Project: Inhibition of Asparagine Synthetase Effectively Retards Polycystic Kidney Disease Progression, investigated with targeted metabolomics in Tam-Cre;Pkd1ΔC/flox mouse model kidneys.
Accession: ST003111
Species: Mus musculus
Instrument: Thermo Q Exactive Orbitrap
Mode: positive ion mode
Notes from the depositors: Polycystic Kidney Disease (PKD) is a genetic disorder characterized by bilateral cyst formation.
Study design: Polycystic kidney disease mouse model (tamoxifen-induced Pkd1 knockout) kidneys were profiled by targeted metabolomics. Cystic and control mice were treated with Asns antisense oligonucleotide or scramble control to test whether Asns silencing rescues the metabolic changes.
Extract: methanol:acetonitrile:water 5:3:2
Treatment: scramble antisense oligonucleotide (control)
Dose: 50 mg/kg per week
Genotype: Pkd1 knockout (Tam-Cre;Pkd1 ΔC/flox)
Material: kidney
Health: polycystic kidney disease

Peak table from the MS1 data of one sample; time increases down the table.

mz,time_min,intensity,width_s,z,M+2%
136.076,0.88,4.4e5,1,-,-
218.114,0.88,4.3e5,1,-,-
305.128,0.88,4.1e5,1,-,-
157.013,0.88,3.4e5,2,-,-
201.087,0.88,3.3e5,1,-,-
241.155,0.88,2.8e5,2,-,-
160.108,0.88,2.8e5,1,-,-
333.570,0.88,2.8e5,2,-,-
162.076,0.88,2.5e5,2,-,-
371.604,0.88,2.4e5,1,-,-
147.044,0.88,2.2e5,1,-,-
158.118,0.88,2.1e5,1,-,-
174.076,0.88,2.0e5,2,-,-
206.048,0.88,1.9e5,1,-,-
353.134,0.88,1.9e5,1,-,-
277.085,0.88,1.7e5,2,-,-
139.003,0.88,1.7e5,2,-,-
229.118,0.88,1.6e5,2,-,-
168.029,0.88,1.5e5,2,-,-
219.134,0.88,1.5e5,1,-,-
174.124,0.88,1.5e5,2,-,-
160.060,0.88,1.4e5,2,-,-
224.059,0.88,1.4e5,2,-,-
285.102,0.88,1.3e5,2,-,-
233.113,0.88,1.2e5,2,-,-
217.118,0.88,1.2e5,1,-,-
344.134,0.88,1.2e5,1,-,-
291.105,0.88,1.1e5,2,-,-
170.081,0.88,1.1e5,2,-,-
297.144,0.88,1.0e5,2,-,-
158.092,0.88,9.4e4,1,-,-
292.096,0.88,9.3e4,1,-,-
272.070,0.88,9.0e4,2,-,-
284.099,0.88,8.8e4,2,-,-
186.022,0.88,8.6e4,1,-,-
230.982,0.88,8.5e4,5,-,-
140.034,0.88,7.9e4,2,-,-
190.071,0.88,4.1e5,2,-,-
264.054,0.88,3.4e5,3,-,-
269.088,0.88,2.2e5,3,-,-
176.092,0.88,1.6e5,4,-,-
247.129,0.88,1.1e5,3,-,-
157.021,0.88,7.9e4,3,-,-
212.053,0.89,1.3e5,2,-,-
172.060,0.89,8.3e4,4,-,-
261.058,0.89,1.5e5,6,-,-
294.155,0.89,1.4e5,6,-,-
170.045,0.90,1.3e5,9,-,-
188.055,0.91,1.7e5,9,-,-
210.037,0.91,7.8e4,6,-,-
534.327,0.91,1.1e5,6,1,-
172.977,0.92,1.7e6,10,1,-
133.105,0.93,1.3e6,9,1,-
108.518,0.93,1.1e5,37,-,-
170.982,0.93,9.4e4,8,-,-
142.966,0.93,8.8e4,12,-,-
99.513,0.93,1.6e6,2,-,-
190.988,0.93,1.8e5,7,-,-
126.972,0.93,1.4e5,22,-,-
213.980,0.94,1.5e5,8,-,-
83.060,0.94,1.3e5,52,-,-
113.060,0.94,9.0e4,62,-,-
131.082,0.94,8.5e4,10,-,-
176.038,0.95,1.6e5,10,-,-
214.004,0.95,9.1e4,10,-,-
98.513,0.96,2.6e5,2,-,-
132.099,0.97,1.2e5,5,-,-
86.097,0.98,2.2e6,2,-,-
99.056,0.98,8.3e4,54,-,-
225.980,0.99,2.1e5,10,-,-
262.038,1.00,1.3e5,4,-,-
200.000,1.00,9.6e4,57,-,-
276.144,1.00,9.2e4,3,-,-
121.065,1.01,3.9e5,56,-,-
302.172,1.03,1.9e5,2,-,-
215.139,1.03,9.1e4,8,-,-
612.128,1.03,1.2e6,3,1,7
333.527,1.03,2.9e5,3,1,-
464.081,1.03,2.2e5,3,1,-
594.117,1.03,1.0e5,4,-,-
271.227,1.03,8.0e4,65,-,-
162.058,1.04,2.4e5,8,-,-
469.106,1.04,1.6e5,2,1,-
218.139,1.04,3.3e5,3,1,-
328.088,1.05,1.1e5,2,2,-
355.048,1.05,1.1e5,2,-,-
655.170,1.05,2.2e5,2,1,-
154.050,1.05,1.5e5,9,-,-
262.165,1.05,8.4e4,4,-,-
153.066,1.06,1.0e6,9,1,-
184.060,1.06,4.1e5,9,-,-
269.970,1.07,7.9e4,8,-,-
99.013,1.07,3.2e5,60,-,-
217.118,1.07,1.8e5,9,-,-
90.009,1.07,3.9e5,54,-,-
232.980,1.08,1.1e5,4,-,-
113.964,1.09,2.2e6,7,-,-
97.515,1.09,7.7e5,15,-,-
221.092,1.09,1.4e5,8,-,-
101.509,1.09,1.5e5,58,-,-
298.115,1.10,2.0e5,9,-,-
289.049,1.10,2.0e5,6,-,-
91.006,1.10,1.5e5,50,-,-
285.156,1.10,9.0e4,4,-,-
112.528,1.11,4.9e5,66,-,-
215.048,1.11,2.1e5,9,-,-
111.020,1.12,1.6e6,47,-,-
190.017,1.12,2.2e5,8,-,-
113.964,1.14,2.2e6,4,-,-
99.512,1.14,2.0e6,1,-,-
77.999,1.14,4.8e5,51,-,-
102.034,1.15,2.8e5,48,-,-
94.045,1.16,1.6e5,46,-,-
99.512,1.17,2.0e6,2,-,-
99.014,1.17,9.2e5,64,-,-
158.003,1.17,4.6e5,19,-,-
100.011,1.17,6.6e5,36,1,-
128.904,1.17,8.2e4,51,-,-
283.263,1.19,1.0e5,67,-,-
118.086,1.20,4.9e5,23,-,-
90.526,1.21,9.6e5,34,-,-
234.947,1.21,3.7e5,35,-,-
166.089,1.21,1.2e5,2,-,-
113.964,1.21,2.2e6,1,-,-
99.513,1.21,1.9e6,1,-,-
73.532,1.21,9.2e4,19,-,-
90.005,1.24,9.3e4,19,-,-
81.521,1.25,4.2e5,47,-,-
167.999,1.26,8.0e4,48,-,-
90.507,1.26,3.9e5,31,-,-
99.512,1.27,2.0e6,6,-,-
151.035,1.27,8.3e4,46,-,-
154.967,1.29,8.5e4,40,-,-
84.081,1.30,1.6e5,32,-,-
367.150,1.30,1.5e5,15,1,-
143.040,1.30,1.1e5,39,-,-
297.082,1.31,1.8e5,48,-,-
142.962,1.32,7.9e4,56,-,-
99.513,1.33,2.0e6,1,-,-
87.004,1.34,6.3e5,53,-,-
176.972,1.34,5.7e5,25,-,-
158.003,1.35,4.6e5,15,-,-
185.983,1.36,1.6e5,56,-,-
176.013,1.36,1.2e5,44,-,-
99.512,1.37,2.1e6,6,-,-
82.537,1.37,4.8e5,52,-,-
125.986,1.37,1.3e5,42,-,-
112.019,1.38,4.6e5,2,-,-
90.007,1.38,1.4e5,59,-,-
130.008,1.38,9.3e4,45,-,-
159.969,1.39,1.0e6,57,-,-
236.939,1.39,1.3e5,36,-,-
101.096,1.39,1.3e5,53,-,-
276.897,1.39,1.1e5,27,-,-
282.910,1.39,1.0e5,43,-,-
121.084,1.39,9.8e4,18,-,-
99.512,1.39,1.9e6,1,-,-
143.959,1.39,8.0e4,55,-,-
100.510,1.40,8.8e5,37,-,-
100.014,1.41,1.6e5,38,-,-
161.970,1.41,8.8e4,40,-,-
90.526,1.42,1.0e6,23,-,-
70.013,1.42,1.3e5,34,-,-
120.081,1.42,1.1e6,19,-,-
113.528,1.42,9.7e4,48,-,-
139.963,1.43,1.6e5,56,-,-
113.964,1.43,2.1e6,5,-,-
87.081,1.43,2.5e5,46,-,-
79.018,1.43,2.0e5,31,-,-
166.090,1.44,1.1e5,6,-,-
303.071,1.44,1.7e5,18,-,-
99.044,1.44,9.0e4,53,-,-
119.086,1.45,5.3e5,61,-,-
107.020,1.45,1.1e5,50,-,-
148.977,1.50,3.2e5,40,-,-
266.883,1.50,1.1e5,19,-,-
115.039,1.50,1.0e5,62,-,-
119.528,1.50,9.5e4,45,-,-
99.512,1.54,2.2e6,3,-,-
113.964,1.55,2.0e6,3,-,-
99.512,1.57,1.6e6,1,-,-
144.982,1.59,1.0e5,55,-,-
292.376,1.60,1.8e5,36,-,-
159.965,1.60,1.1e5,43,-,-
99.513,1.61,1.9e6,1,-,-
171.993,1.61,4.6e5,44,-,-
146.081,1.63,1.4e5,29,-,-
223.064,1.63,1.0e5,52,-,-
130.967,1.65,3.1e5,43,-,-
114.972,1.65,2.2e5,45,-,-
156.966,1.65,2.0e5,41,-,-
426.218,1.65,1.0e5,38,-,-
176.972,1.65,6.2e5,18,1,-
255.232,1.66,1.2e5,67,-,-
304.892,1.66,9.0e4,35,-,-
200.972,1.67,2.5e5,52,-,-
275.889,1.68,1.8e5,32,-,-
186.956,1.69,1.3e6,39,-,-
303.884,1.69,3.8e5,31,-,-
227.103,1.69,9.5e4,6,-,-
